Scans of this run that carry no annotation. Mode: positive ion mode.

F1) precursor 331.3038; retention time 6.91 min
77.006; 14
93.069; 14
97.100; 16
99.115; 17
101.938; 13
131.088; 14
146.103; 13
149.060; 100
174.994; 19
183.065; 14
209.950; 19
225.084; 15
239.904; 15
250.863; 17
255.120; 14
276.876; 18
295.287; 16
298.759; 24
309.899; 13
313.292; 17
314.090; 16
331.304; 17

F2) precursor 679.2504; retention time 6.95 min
109.063; 9
125.094; 10
133.096; 7
210.964; 10
233.151; 8
234.865; 8
329.166; 8
337.108; 37
338.126; 8
349.203; 8
353.937; 10
365.139; 100
366.145; 22
372.939; 10
461.461; 8
483.001; 10
531.796; 8
588.959; 9
643.252; 7
676.485; 10
677.434; 10
677.494; 10

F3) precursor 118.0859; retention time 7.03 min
76.932; 43
118.086; 100

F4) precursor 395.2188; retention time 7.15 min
116.981; 37
140.984; 41
142.998; 34
145.018; 15
148.993; 15
156.980; 30
170.993; 21
173.015; 15
174.990; 53
176.983; 18
177.005; 15
181.081; 16
189.005; 18
209.079; 16
257.111; 15
331.178; 67
332.182; 18
349.190; 97
351.179; 25
367.202; 100
368.197; 31
369.197; 16

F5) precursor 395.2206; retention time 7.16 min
116.974; 22
126.980; 18
140.999; 17
156.980; 30
158.979; 15
170.994; 22
173.006; 16
174.991; 57
184.987; 17
189.005; 34
199.026; 23
209.081; 27
313.168; 38
314.172; 19
315.163; 17
331.178; 72
349.191; 61
350.197; 34
351.196; 19
367.200; 100
368.206; 22
369.200; 22

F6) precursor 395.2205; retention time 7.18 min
116.971; 63
131.000; 21
150.979; 18
152.993; 18
156.978; 17
167.039; 19
170.992; 19
173.012; 22
174.988; 44
181.051; 23
184.989; 29
189.009; 17
191.002; 29
219.055; 18
313.165; 41
331.176; 59
349.188; 98
350.202; 23
351.183; 42
355.192; 17
367.198; 100
369.198; 29

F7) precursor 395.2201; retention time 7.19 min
95.084; 21
140.997; 23
145.016; 22
170.997; 28
174.992; 19
176.999; 22
179.007; 20
189.004; 22
199.022; 33
209.089; 21
229.077; 19
331.179; 93
331.214; 20
333.172; 32
349.192; 100
350.200; 21
351.182; 21
367.198; 99
368.205; 27
369.196; 28
370.200; 20
372.214; 22

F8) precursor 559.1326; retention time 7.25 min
115.965; 3
210.025; 4
217.864; 3
223.036; 3
223.070; 6
226.043; 4
227.041; 5
233.019; 3
237.112; 4
267.014; 3
267.158; 3
270.978; 3
299.081; 3
355.078; 4
356.085; 4
366.146; 3
373.095; 7
449.833; 4
455.992; 4
474.072; 5
557.413; 6
559.132; 100

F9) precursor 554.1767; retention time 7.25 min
79.053; 32
117.958; 19
190.997; 21
193.977; 16
223.063; 21
225.041; 100
225.073; 30
227.056; 18
231.130; 17
250.966; 17
267.997; 25
281.048; 42
285.003; 48
299.062; 83
300.071; 19
355.067; 88
356.084; 17
357.069; 35
371.099; 27
372.100; 38
551.270; 23
551.317; 28

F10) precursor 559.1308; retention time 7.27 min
81.067; 6
95.047; 6
107.077; 6
156.995; 6
186.092; 7
197.082; 7
198.140; 6
208.092; 9
209.008; 7
212.004; 6
241.893; 7
259.107; 7
264.988; 7
267.013; 8
268.004; 10
270.978; 8
279.802; 6
282.298; 6
282.982; 7
301.056; 6
556.393; 7
559.137; 100

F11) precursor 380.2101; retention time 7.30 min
130.979; 17
142.999; 27
151.013; 17
153.024; 20
167.036; 29
170.994; 45
171.034; 22
172.994; 28
174.990; 49
181.025; 16
184.980; 23
185.012; 37
187.010; 20
189.003; 65
191.000; 18
203.021; 45
206.016; 23
337.162; 25
338.177; 18
339.175; 62
341.189; 26
357.194; 100

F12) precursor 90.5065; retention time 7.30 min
78.999; 100
83.995; 39
88.006; 37
89.001; 54

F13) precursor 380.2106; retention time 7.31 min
132.997; 43
140.989; 57
142.997; 31
157.016; 55
164.999; 27
169.019; 23
170.995; 23
174.993; 45
176.989; 33
184.984; 60
185.011; 33
186.984; 23
189.008; 83
190.007; 29
199.000; 33
199.028; 30
203.018; 27
209.083; 22
335.148; 31
337.168; 54
339.185; 68
357.193; 100

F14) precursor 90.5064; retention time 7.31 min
78.991; 18
86.940; 9
88.003; 100

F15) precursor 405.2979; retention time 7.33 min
80.022; 17
80.048; 11
102.066; 12
105.069; 18
149.042; 11
163.076; 10
178.948; 9
192.998; 11
195.095; 11
223.008; 18
230.916; 10
231.026; 10
249.179; 10
255.126; 11
289.214; 13
303.228; 5
329.153; 9
339.224; 6
360.342; 9
386.885; 11
403.312; 11
405.303; 100

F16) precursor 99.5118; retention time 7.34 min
78.999; 19
88.003; 55
89.000; 11
93.001; 8
97.009; 100
98.005; 20

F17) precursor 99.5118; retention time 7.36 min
76.931; 9
77.992; 12
78.998; 10
83.995; 6
84.945; 8
87.963; 8
88.004; 83
89.000; 31
97.009; 100
97.953; 10
98.004; 46

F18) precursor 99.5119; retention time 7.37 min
78.998; 25
84.948; 8
88.003; 84
89.002; 7
89.999; 13
97.010; 100
98.003; 10

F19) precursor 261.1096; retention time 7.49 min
115.963; 7
117.962; 13
147.013; 12
175.993; 10
192.881; 6
197.039; 11
217.121; 8
219.193; 12
222.008; 14
228.897; 8
233.899; 18
235.898; 8
237.959; 9
257.778; 8
261.113; 100

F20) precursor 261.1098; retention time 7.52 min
115.967; 13
116.953; 6
119.957; 11
134.055; 10
134.974; 10
165.095; 14
192.871; 10
196.865; 11
204.850; 9
230.887; 8
232.843; 8
233.896; 11
261.112; 100

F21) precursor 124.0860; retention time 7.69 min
94.899; 10
98.958; 8
115.960; 10
116.973; 22
121.955; 7
124.086; 100

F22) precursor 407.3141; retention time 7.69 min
109.061; 7
147.046; 8
151.990; 8
158.107; 8
161.081; 8
171.069; 10
175.148; 10
191.064; 8
195.068; 9
209.875; 7
230.893; 11
239.916; 9
272.801; 9
283.241; 7
283.938; 8
285.032; 8
292.800; 8
333.129; 6
338.820; 6
401.943; 6
405.289; 8
407.310; 100

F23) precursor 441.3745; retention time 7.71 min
111.115; 5
119.088; 7
121.102; 6
133.101; 7
135.082; 10
135.117; 5
149.096; 12
158.871; 5
162.134; 9
162.906; 8
163.078; 7
181.044; 6
225.905; 6
231.186; 6
251.127; 7
253.152; 6
284.808; 5
287.234; 5
315.148; 5
365.154; 6
405.206; 6
441.376; 100

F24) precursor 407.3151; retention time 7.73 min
105.031; 11
111.067; 10
123.039; 14
135.118; 15
151.072; 19
161.011; 11
162.911; 8
165.003; 10
173.991; 8
185.132; 13
219.092; 8
289.250; 10
316.069; 12
341.164; 8
342.822; 11
345.159; 26
347.281; 9
351.221; 15
360.807; 10
389.338; 9
405.268; 15
407.316; 100

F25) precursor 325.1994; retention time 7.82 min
96.087; 37
103.074; 62
118.965; 46
123.042; 34
160.982; 34
174.866; 34
188.870; 34
192.874; 41
202.885; 42
210.884; 41
215.887; 87
230.857; 34
233.903; 79
243.889; 100
246.903; 51
248.902; 36
249.059; 39
259.885; 34
261.903; 59
269.278; 37
279.902; 96
285.279; 35

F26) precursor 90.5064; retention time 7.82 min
79.994; 28
84.946; 8
88.004; 100
89.001; 12

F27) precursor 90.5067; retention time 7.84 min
78.998; 83
84.947; 26
88.003; 100

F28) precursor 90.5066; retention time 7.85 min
78.999; 12
79.996; 7
88.003; 100
88.100; 14
88.999; 15

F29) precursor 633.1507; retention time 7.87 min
115.965; 4
207.032; 5
223.063; 7
225.043; 9
225.071; 4
226.044; 7
253.088; 4
267.990; 5
269.970; 6
270.977; 4
286.872; 4
299.143; 4
355.076; 9
356.072; 4
371.104; 4
372.106; 6
373.094; 7
435.195; 4
447.128; 4
562.717; 4
631.336; 4
633.153; 100

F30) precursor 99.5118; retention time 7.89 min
78.998; 10
79.996; 8
83.067; 4
88.004; 24
89.002; 16
90.947; 4
92.999; 4
97.010; 100

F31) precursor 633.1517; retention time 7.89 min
123.041; 3
185.076; 3
223.063; 6
225.043; 10
226.046; 5
227.044; 8
229.019; 4
255.124; 3
268.973; 5
270.978; 6
281.051; 4
285.043; 3
287.009; 6
300.061; 4
355.072; 6
356.099; 3
357.066; 9
358.076; 5
371.102; 5
373.095; 7
608.141; 3
633.154; 100

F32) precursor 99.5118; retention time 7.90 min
78.999; 23
83.997; 12
84.086; 8
87.896; 7
88.004; 75
89.000; 15
93.001; 9
97.009; 100
98.006; 66

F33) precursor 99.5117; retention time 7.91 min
78.997; 6
79.996; 4
88.004; 63
89.001; 19
96.987; 5
97.010; 100
98.007; 18

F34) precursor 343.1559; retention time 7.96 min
79.056; 15
89.059; 9
105.034; 45
135.046; 7
143.043; 12
147.116; 8
163.074; 100
164.078; 9
175.150; 8
176.943; 10
183.065; 9
188.982; 12
192.064; 8
202.874; 12
205.044; 10
244.849; 9
253.147; 8
269.870; 8
284.142; 14
289.185; 8
341.150; 16
341.278; 13

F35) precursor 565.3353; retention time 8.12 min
81.069; 16
109.102; 13
123.038; 11
155.151; 12
218.017; 12
220.859; 13
272.935; 11
275.122; 12
281.297; 28
282.281; 77
283.282; 25
299.316; 32
310.310; 64
311.311; 21
312.317; 17
327.346; 28
328.344; 14
331.967; 11
459.994; 13
469.956; 11
547.514; 14
565.330; 100

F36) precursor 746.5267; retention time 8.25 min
81.031; 46
87.042; 30
99.078; 52
117.090; 100
137.103; 14
157.105; 32
175.134; 43
186.124; 87
215.142; 30
233.175; 13
244.169; 21
331.213; 20
389.254; 16
390.255; 15
447.293; 53
505.336; 27
563.382; 17
621.424; 28
679.451; 24
687.145; 16
735.472; 13
737.494; 13

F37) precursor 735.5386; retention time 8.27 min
87.046; 25
99.079; 35
108.085; 61
115.076; 100
117.090; 85
137.108; 88
146.073; 14
146.110; 14
157.118; 27
166.132; 12
175.129; 46
176.136; 15
204.155; 29
217.159; 12
233.172; 52
247.843; 14
309.225; 29
367.255; 14
376.370; 13
379.921; 12
437.196; 12
438.282; 12

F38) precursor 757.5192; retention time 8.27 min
110.068; 4
123.088; 6
136.063; 4
139.063; 3
174.989; 3
179.070; 4
186.133; 5
215.148; 4
221.141; 3
251.801; 4
261.099; 4
285.819; 3
288.059; 3
321.224; 4
331.231; 4
377.742; 3
487.351; 3
503.226; 3
564.302; 3
570.009; 3
686.167; 3
757.520; 100

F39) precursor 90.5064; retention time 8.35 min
78.999; 71
88.005; 100

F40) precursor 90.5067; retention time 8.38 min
88.005; 100

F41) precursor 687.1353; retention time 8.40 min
101.097; 6
117.090; 13
149.043; 16
155.076; 9
175.065; 6
223.064; 9
225.043; 8
227.040; 10
268.978; 6
279.131; 6
299.064; 14
317.928; 6
355.069; 10
359.025; 13
371.100; 11
373.101; 5
409.266; 21
429.086; 11
438.793; 8
683.035; 6
684.653; 5
687.133; 100

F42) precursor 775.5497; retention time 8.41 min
81.029; 55
87.043; 34
99.079; 33
101.097; 19
108.086; 21
117.090; 78
157.105; 74
159.141; 27
175.130; 31
186.123; 100
215.146; 49
233.174; 27
244.164; 28
371.246; 21
389.248; 49
447.291; 29
505.338; 57
506.328; 27
563.377; 51
621.429; 57
679.454; 51
695.005; 19

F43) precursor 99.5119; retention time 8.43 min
79.995; 17
83.996; 8
88.004; 73
88.877; 4
89.000; 9
93.002; 17
97.008; 100
98.004; 29

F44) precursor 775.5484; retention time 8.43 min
81.031; 72
99.081; 68
101.098; 30
117.092; 97
157.106; 74
175.131; 41
177.121; 34
186.124; 100
215.144; 78
313.193; 35
331.210; 28
389.255; 68
390.262; 32
447.294; 52
505.332; 68
561.373; 26
563.374; 56
564.370; 32
621.427; 86
679.454; 61
737.495; 35
738.495; 26

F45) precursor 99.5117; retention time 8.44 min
78.998; 6
88.004; 45
89.001; 17
97.009; 100
98.007; 20

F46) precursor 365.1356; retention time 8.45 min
95.089; 5
109.071; 4
119.086; 6
121.956; 5
145.952; 6
159.117; 6
161.058; 5
175.147; 4
192.981; 6
214.999; 4
215.881; 6
218.873; 6
251.090; 8
282.906; 8
331.334; 4
345.947; 7
347.011; 6
357.838; 4
363.149; 7
363.217; 5
363.358; 7
365.138; 100

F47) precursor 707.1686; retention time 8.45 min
81.070; 5
97.099; 5
223.064; 5
224.065; 5
225.043; 7
225.064; 8
248.983; 5
267.996; 5
281.047; 5
285.007; 6
286.027; 6
299.057; 6
300.067; 5
326.984; 5
356.066; 14
365.145; 16
371.095; 5
375.109; 8
430.080; 4
431.449; 5
432.086; 7
707.169; 100

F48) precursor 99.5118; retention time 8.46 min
79.001; 9
83.992; 6
88.003; 56
89.000; 6
91.010; 7
97.009; 100
98.007; 26

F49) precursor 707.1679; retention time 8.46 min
149.045; 12
161.129; 9
175.127; 10
179.070; 6
209.029; 12
223.042; 8
224.072; 8
268.997; 7
276.058; 7
320.679; 7
355.067; 11
357.066; 6
359.038; 6
365.137; 21
366.138; 7
372.101; 7
375.160; 7
402.007; 7
476.860; 6
687.159; 6
696.647; 7
707.168; 100

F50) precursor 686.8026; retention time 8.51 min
99.080; 11
115.074; 9
147.050; 8
157.118; 7
170.796; 11
202.990; 7
215.150; 9
234.178; 8
251.063; 10
252.266; 8
257.810; 10
264.273; 12
310.857; 8
337.107; 20
386.221; 7
466.297; 8
468.135; 8
563.388; 8
621.417; 10
651.527; 7
684.954; 8
686.801; 100

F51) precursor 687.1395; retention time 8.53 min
115.076; 7
117.093; 13
137.136; 5
175.098; 9
176.135; 7
194.102; 5
247.970; 5
273.191; 6
403.256; 5
430.259; 5
467.317; 6
496.840; 6
505.331; 5
540.897; 5
545.358; 5
563.375; 6
666.633; 6
667.639; 9
677.442; 6
679.462; 7
684.650; 8
687.134; 100

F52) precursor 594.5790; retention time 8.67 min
79.052; 12
122.105; 9
149.134; 9
186.126; 7
236.240; 24
247.242; 32
248.250; 19
252.278; 8
254.256; 13
264.269; 100
265.269; 39
266.256; 9
282.279; 27
309.331; 9
310.313; 21
311.299; 40
312.321; 7
327.335; 11
328.343; 8
558.562; 16
576.577; 44
577.568; 8

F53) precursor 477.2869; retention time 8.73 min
80.049; 10
82.943; 11
93.069; 11
104.064; 11
108.088; 10
119.084; 10
121.953; 11
147.110; 10
155.016; 10
156.073; 12
183.106; 10
187.152; 11
195.982; 12
234.896; 12
237.187; 11
253.046; 21
309.101; 13
365.169; 35
404.056; 13
416.207; 17
416.811; 10
477.286; 100

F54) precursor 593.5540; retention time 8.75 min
95.015; 7
95.086; 8
111.080; 9
117.092; 9
121.100; 13
149.137; 7
171.140; 8
236.241; 29
247.240; 42
264.269; 100
265.264; 16
282.278; 17
309.324; 12
310.315; 27
311.294; 25
313.301; 8
327.341; 17
328.336; 7
365.136; 7
558.568; 18
576.572; 48
577.577; 13

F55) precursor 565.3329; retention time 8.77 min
113.101; 7
116.971; 6
133.096; 7
153.053; 7
157.985; 5
193.160; 6
197.070; 6
214.086; 6
226.012; 6
241.045; 5
267.127; 5
282.278; 31
283.289; 10
286.941; 7
306.282; 8
309.320; 7
310.311; 18
311.315; 13
324.276; 5
432.271; 6
453.206; 8
565.339; 100

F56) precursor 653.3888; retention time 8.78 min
97.064; 11
107.090; 9
117.094; 6
125.098; 8
127.895; 6
155.063; 5
155.947; 7
170.064; 7
193.093; 7
228.133; 5
258.135; 5
259.242; 5
265.258; 9
284.296; 10
295.017; 5
322.157; 5
337.104; 100
338.104; 13
435.243; 5
480.469; 7
634.655; 7
653.383; 99

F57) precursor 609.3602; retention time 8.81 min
113.063; 8
116.114; 6
123.081; 8
140.047; 6
145.085; 5
184.114; 6
191.077; 6
204.007; 8
230.882; 6
240.274; 8
240.887; 5
292.137; 7
309.201; 6
338.115; 11
348.076; 6
359.153; 7
365.094; 5
386.038; 5
414.913; 5
563.396; 7
573.552; 5
609.359; 100

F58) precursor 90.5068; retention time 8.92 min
77.441; 68
85.167; 41
88.004; 100

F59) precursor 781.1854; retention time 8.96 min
99.079; 17
115.075; 35
157.121; 17
201.036; 14
225.041; 24
226.043; 19
235.148; 15
267.004; 30
287.008; 24
301.064; 21
317.937; 28
355.074; 21
356.066; 15
357.068; 15
371.105; 18
372.097; 19
373.109; 24
389.251; 15
447.126; 31
693.995; 32
779.514; 14
781.181; 100

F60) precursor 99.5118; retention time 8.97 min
83.996; 7
84.946; 6
88.003; 38
89.001; 22
92.947; 4
97.010; 100
98.008; 35

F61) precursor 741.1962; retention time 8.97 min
117.090; 24
147.066; 16
149.043; 40
167.056; 31
175.134; 22
221.082; 13
225.037; 24
227.027; 11
239.094; 18
267.002; 22
281.051; 33
282.054; 11
299.062; 100
300.061; 19
301.057; 19
326.966; 12
355.068; 16
359.035; 43
415.033; 12
429.085; 37
503.113; 14
505.111; 11

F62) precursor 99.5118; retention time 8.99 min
78.999; 25
84.945; 6
88.003; 38
89.003; 27
97.009; 100
98.008; 17

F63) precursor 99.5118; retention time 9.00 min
78.998; 10
82.063; 11
83.086; 14
88.003; 27
89.002; 13
92.948; 8
96.976; 4
97.009; 100
98.004; 57

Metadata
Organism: Homo sapiens
Acquired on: maXis
Material: stool
Extract: ethanol extraction
Recent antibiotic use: <1 month
Project: CMI - UVA Fecal Metabolomics 10.11.2018
Repository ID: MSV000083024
